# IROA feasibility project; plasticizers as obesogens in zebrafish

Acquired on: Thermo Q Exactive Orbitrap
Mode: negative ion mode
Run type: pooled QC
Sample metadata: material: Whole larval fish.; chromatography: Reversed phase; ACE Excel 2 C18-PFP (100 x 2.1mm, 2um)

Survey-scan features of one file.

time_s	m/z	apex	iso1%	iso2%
3	90.009	5.0e4	-	-
3	118.993	3.7e4	-	-
4	125.900	9.1e4	-	-
4	197.889	8.2e4	-	-
4	153.900	4.5e4	-	-
4	158.847	3.3e4	-	-
4	82.040	2.9e4	-	-
4	129.976	2.7e4	-	-
4	124.886	2.3e4	-	-
4	394.817	1.1e4	-	-
4	164.957	9.6e4	-	-
4	203.937	9.0e4	-	-
4	207.918	7.8e4	-	-
4	248.960	7.1e4	-	-
4	174.865	6.9e4	-	-
4	394.891	6.6e4	-	-
4	248.888	6.3e4	-	-
4	140.986	4.7e4	-	-
4	95.025	4.5e4	-	-
4	166.062	4.4e4	-	-
4	104.954	4.3e4	-	-
4	215.010	3.7e4	-	-
4	167.871	3.5e4	-	-
4	168.876	3.5e4	-	-
4	230.882	3.3e4	-	-
4	316.874	3.2e4	-	-
4	256.920	2.6e4	-	-
4	141.934	2.5e4	-	-
4	78.958	2.5e4	-	-
4	89.024	2.1e4	-	-
4	238.915	2.1e4	-	-
4	159.947	2.0e4	-	-
4	169.868	1.9e4	-	-
4	257.919	1.9e4	-	-
4	82.029	1.9e4	-	-
4	179.903	1.5e4	-	-
4	94.980	1.3e4	-	-
4	92.919	9.8e4	-	-
4	147.939	9.5e4	-	-
4	148.919	9.2e4	-	-
4	198.936	8.7e4	-	-
4	554.721	8.2e4	-	-
4	333.859	8.2e4	-	-
4	178.904	8.0e4	-	-
4	324.835	7.8e4	-	-
4	280.868	7.5e4	-	-
4	388.874	7.0e4	-	-
4	340.834	6.6e4	-	-
4	472.835	6.5e4	-	-
4	300.831	6.3e4	-	-
4	194.924	5.6e4	-	-
4	100.953	5.4e4	-	-
4	386.841	5.1e4	-	-
4	177.900	5.0e4	-	-
4	212.916	5.0e4	-	-
4	163.929	4.3e4	-	-
4	238.891	4.1e4	-	-
4	312.858	3.9e4	-	-
4	130.875	3.9e4	-	-
4	99.949	3.8e4	-	-
4	304.914	3.8e4	-	-
4	133.910	3.8e4	-	-
4	194.906	3.6e4	-	-
4	340.855	3.4e4	-	-
4	185.933	3.1e4	-	-
4	141.943	3.0e4	-	-
4	176.960	2.8e4	-	-
4	186.932	2.4e4	-	-
4	104.929	2.3e4	-	-
4	118.944	2.2e4	-	-
4	321.871	2.1e4	-	-
4	150.916	2.0e4	-	-
4	255.916	1.8e4	-	-
4	157.931	1.7e4	-	-
4	250.884	1.7e4	-	-
4	94.917	1.6e4	-	-
4	90.933	1.3e4	-	-
4	111.020	6.9e4	-	-
4	98.024	6.4e4	-	-
4	152.046	6.3e4	-	-
4	116.035	5.3e4	-	-
4	127.051	4.8e4	-	-
4	231.932	3.6e4	-	-
4	334.842	3.5e4	-	-
4	207.931	3.3e4	-	-
4	97.040	3.0e4	-	-
4	126.020	2.8e4	-	-
4	215.868	2.3e4	-	-
4	145.931	2.0e4	-	-
4	184.929	2.0e4	-	-
4	161.842	1.5e4	-	-
4	217.866	1.3e4	-	-
5	160.918	9.3e4	-	-
5	75.008	8.3e4	-	-
5	124.028	6.5e4	-	-
5	173.926	5.2e4	-	-
5	112.004	4.3e4	-	-
5	129.936	3.5e4	-	-
5	185.913	3.3e4	-	-
5	125.873	2.9e4	-	-
5	256.901	2.9e4	-	-
5	231.894	2.8e4	-	-
5	318.872	2.1e4	-	-
5	186.918	2.0e4	-	-
5	103.920	1.9e4	-	-
5	155.010	1.6e4	-	-
5	127.999	1.6e4	-	-
5	168.836	1.3e4	-	-
5	127.870	1.2e4	-	-
5	99.926	1.1e4	-	-
5	88.899	6.1e4	-	-
5	344.881	5.1e4	-	-
5	171.910	4.8e4	-	-
5	254.884	3.3e4	-	-
5	115.999	3.1e4	-	-
5	229.915	2.8e4	-	-
5	199.981	1.8e4	-	-
5	172.830	1.5e4	-	-
5	158.009	1.2e4	-	-
5	305.942	1.2e4	-	-
5	176.936	4.5e4	-	-
5	89.075	6.3e4	-	-
5	207.836	2.7e4	-	-
5	72.008	1.6e4	-	-
5	261.952	1.2e4	-	-
6	259.816	1.1e4	-	-
6	199.805	5.6e4	-	-
6	99.019	4.1e4	-	-
6	166.924	3.5e4	-	-
6	115.051	1.9e4	-	-
6	209.834	1.3e4	-	-
6	156.895	1.1e4	-	-
6	205.840	3.8e4	-	-
6	179.841	1.0e4	-	-
6	136.932	2.9e4	-	-
6	154.898	1.5e4	-	-
6	201.015	1.4e4	-	-
6	230.899	1.1e4	-	-
7	257.819	2.5e4	-	-
7	201.802	1.5e4	-	-
7	255.822	2.5e4	-	-
7	82.971	2.3e4	-	-
7	149.009	1.8e4	-	-
7	87.019	1.7e4	-	-
7	132.946	1.3e4	-	-
7	94.924	1.2e4	-	-
7	92.025	9.1e4	-	-
7	146.946	4.7e4	-	-
7	92.928	1.8e4	-	-
7	74.961	1.2e4	-	-
7	231.955	1.2e4	-	-
7	80.974	5.0e4	-	-
7	222.936	1.3e4	-	-
8	88.901	3.3e4	-	-
8	208.917	2.0e4	-	-
8	219.893	1.1e4	-	-
9	97.004	1.8e4	-	-
9	103.014	6.1e4	-	-
9	100.988	3.5e4	-	-
9	137.981	1.6e4	-	-
9	252.907	1.2e4	-	-
10	138.031	3.3e4	-	-
10	211.981	1.9e4	-	-
10	182.988	1.4e4	-	-
10	310.931	1.4e4	-	-
10	238.878	1.4e4	-	-
11	189.999	1.3e4	-	-
11	100.988	2.8e4	-	-
11	92.025	8.2e4	-	-
12	101.975	1.0e4	-	-
13	174.004	1.5e4	-	-
13	196.941	1.2e4	-	-
13	100.988	3.4e4	-	-
14	86.007	1.2e4	-	-
14	89.075	7.1e4	-	-
14	127.999	1.5e4	-	-
15	89.076	4.5e4	-	-
15	316.947	1.2e4	-	-
15	318.828	1.1e4	-	-
15	116.025	1.3e4	-	-
16	312.895	1.3e4	-	-
16	92.025	5.7e4	-	-
16	89.075	9.6e4	-	-
17	88.901	5.4e4	-	-
17	100.988	3.5e4	-	-
17	238.878	1.2e4	-	-
17	268.953	1.3e4	-	-
17	88.899	7.7e4	-	-
18	89.024	1.7e4	-	-
18	100.988	3.8e4	-	-
18	172.970	1.7e4	-	-
18	184.970	1.4e4	-	-
19	89.076	4.9e4	-	-
19	87.008	3.2e4	-	-
19	94.980	1.1e4	-	-
20	246.944	1.2e4	-	-
20	246.970	1.1e4	-	-
21	115.015	1.4e4	-	-
21	100.988	3.5e4	-	-
21	116.025	1.1e4	-	-
21	328.907	1.6e4	-	-
21	330.923	1.1e4	-	-
22	111.973	1.5e4	-	-
22	112.999	4.6e4	-	-
22	89.075	9.2e4	-	-
22	224.963	1.7e4	-	-
22	88.899	8.5e4	-	-
22	424.921	2.8e4	-	-
22	229.963	1.0e4	-	-
23	308.915	1.1e4	-	-
23	226.928	1.0e4	-	-
23	84.990	8.8e4	-	-
23	144.975	1.5e4	-	-
23	302.899	1.2e4	-	-
24	100.988	4.2e4	-	-
24	128.980	4.1e4	-	-
24	308.930	1.1e4	-	-
24	312.942	9.0e4	-	-
24	92.007	5.5e4	-	-
25	202.970	1.6e4	-	-
25	221.941	1.6e4	-	-
25	88.899	7.4e4	-	-
25	198.894	1.4e4	-	-
25	222.947	1.4e4	-	-
25	238.878	1.2e4	-	-
26	144.945	1.2e4	-	-
26	80.975	3.1e4	-	-
26	178.958	1.4e4	-	-
27	231.979	1.2e4	-	-
27	208.947	1.4e4	-	-
27	178.984	5.3e4	-	-
28	88.901	4.4e4	-	-
28	100.988	3.6e4	-	-
28	132.995	1.3e4	-	-
28	138.965	1.9e4	-	-
28	146.009	1.7e4	-	-
28	259.876	2.2e4	-	-
29	196.921	2.9e4	-	-
29	128.035	1.2e4	-	-
29	201.968	4.3e4	-	-
29	82.971	1.4e4	-	-
30	148.954	2.3e4	-	-
30	219.893	1.3e4	-	-
30	134.994	4.8e4	-	-
30	312.895	1.6e4	-	-
30	530.879	1.6e4	-	-
31	100.985	1.5e4	-	-
31	100.988	3.8e4	-	-
31	96.960	4.0e4	-	-
32	127.999	1.2e4	-	-
32	73.996	1.0e4	-	-
32	186.965	5.0e4	-	-
32	227.900	1.1e4	-	-
33	224.963	1.6e4	-	-
33	93.008	2.4e4	-	-
34	197.807	8.6e4	-	-
34	232.974	4.7e4	-	-
34	199.805	4.0e4	-	-
34	298.916	3.8e4	-	-
34	270.928	2.9e4	-	-
34	426.896	1.7e4	-	-
34	127.870	1.5e4	-	-
34	231.978	1.3e4	-	-
34	216.954	1.2e4	-	-
34	496.886	1.1e4	-	-
34	160.842	7.7e4	-	-
34	162.839	6.9e4	-	-
34	195.811	6.6e4	-	-
34	314.918	4.9e4	-	-
34	205.840	4.9e4	-	-
34	207.836	4.8e4	-	-
34	100.988	4.1e4	-	-
34	190.941	2.7e4	-	-
34	164.836	2.4e4	-	-
34	218.969	2.0e4	-	-
34	125.873	2.0e4	-	-
34	278.980	1.9e4	-	-
34	264.937	1.5e4	-	-
34	130.956	1.4e4	-	-
34	148.967	8.9e4	-	-
34	204.957	7.3e4	-	-
34	230.936	6.7e4	-	-
34	164.963	4.5e4	-	-
34	238.957	3.1e4	-	-
34	106.993	1.7e4	-	-
34	210.961	1.7e4	-	-
34	209.834	1.7e4	-	-
34	166.933	1.5e4	-	-
34	213.957	1.3e4	-	-
34	226.945	1.3e4	-	-
34	122.988	1.2e4	-	-
34	163.847	1.1e4	-	-
34	168.949	4.2e4	-	-
34	134.988	3.2e4	-	-
34	420.878	3.1e4	-	-
34	196.943	2.3e4	-	-
34	231.931	1.4e4	-	-
34	266.952	1.3e4	-	-
34	116.025	1.2e4	-	-
34	338.915	1.1e4	-	-
34	256.955	9.4e4	6	-
34	204.980	3.1e4	-	-
34	210.950	1.2e4	-	-
35	88.966	9.5e4	-	-
35	194.989	2.2e4	-	-
35	173.831	2.1e4	-	-
35	222.985	1.9e4	-	-
35	278.925	1.5e4	-	-
35	252.946	4.5e4	-	-
35	332.900	3.4e4	-	-
35	376.887	3.2e4	-	-
35	171.834	2.1e4	-	-
35	244.926	1.5e4	-	-
35	358.878	1.4e4	-	-
35	217.866	1.3e4	-	-
35	410.899	1.2e4	-	-
35	191.946	1.2e4	-	-
35	280.940	9.2e4	-	-
35	198.923	4.1e4	-	-
35	254.941	3.4e4	-	-
35	226.928	2.9e4	-	-
35	378.884	2.5e4	-	-
35	118.966	2.2e4	-	-
35	326.754	1.8e4	-	-
35	124.984	1.7e4	-	-
35	354.869	1.5e4	-	-
35	418.904	8.6e4	-	-
35	154.933	6.9e4	-	-
35	166.924	6.3e4	-	-
35	200.953	6.2e4	11	-
35	222.947	5.8e4	-	-
35	284.918	4.9e4	-	-
35	144.923	4.4e4	-	-
35	314.873	3.4e4	-	-
35	244.892	3.3e4	-	-
35	102.949	3.1e4	-	-
35	328.907	3.0e4	-	-
35	328.880	2.5e4	-	-
35	488.821	2.2e4	-	-
35	350.889	2.2e4	-	-
35	112.940	2.1e4	-	-
35	200.903	2.1e4	-	-
35	148.949	2.0e4	-	-
35	114.989	1.9e4	-	-
35	305.942	1.8e4	-	-
35	264.867	1.8e4	-	-
35	440.887	1.7e4	-	-
35	430.842	1.7e4	-	-
35	280.922	1.6e4	-	-
35	261.951	1.6e4	-	-
35	235.904	1.4e4	-	-
35	518.823	1.4e4	-	-
35	368.871	1.3e4	-	-
35	308.906	1.3e4	-	-
35	317.942	1.3e4	-	-
36	269.898	8.7e4	-	-
36	320.887	7.4e4	-	-
36	346.888	6.6e4	-	-
36	340.885	5.7e4	-	-
36	400.837	5.3e4	-	-
36	390.879	4.4e4	-	-
36	152.917	4.4e4	-	-
36	432.860	4.3e4	-	-
36	130.984	4.2e4	-	-
36	110.943	3.8e4	-	-
36	286.920	3.7e4	-	-
36	622.804	3.5e4	-	-
36	268.898	3.3e4	-	-
36	370.886	3.1e4	-	-
36	294.884	3.0e4	-	-
36	130.966	2.9e4	-	-
36	516.843	2.9e4	-	-
36	401.855	2.7e4	-	-
36	386.878	2.7e4	-	-
36	198.904	2.6e4	-	-
36	330.891	2.4e4	-	-
36	352.931	2.2e4	-	-
36	286.934	2.2e4	-	-
36	444.830	2.2e4	-	-
36	310.917	2.1e4	-	-
36	280.902	2.1e4	-	-
36	140.868	1.9e4	-	-
36	500.799	1.9e4	-	-
36	326.865	1.8e4	-	-
36	217.962	1.8e4	-	-
36	546.844	1.8e4	-	-
36	324.757	1.7e4	-	-
36	392.828	1.7e4	-	-
36	334.888	1.4e4	-	-
36	108.989	1.3e4	-	-
36	161.948	1.3e4	-	-
36	434.870	9.3e4	8	-
36	178.958	8.8e4	-	-
36	240.896	7.5e4	-	-
36	372.902	6.0e4	-	-
36	524.861	5.9e4	12	-
36	196.907	5.4e4	-	-
36	532.815	5.2e4	-	-
36	403.867	4.0e4	-	-
36	242.894	4.0e4	-	-
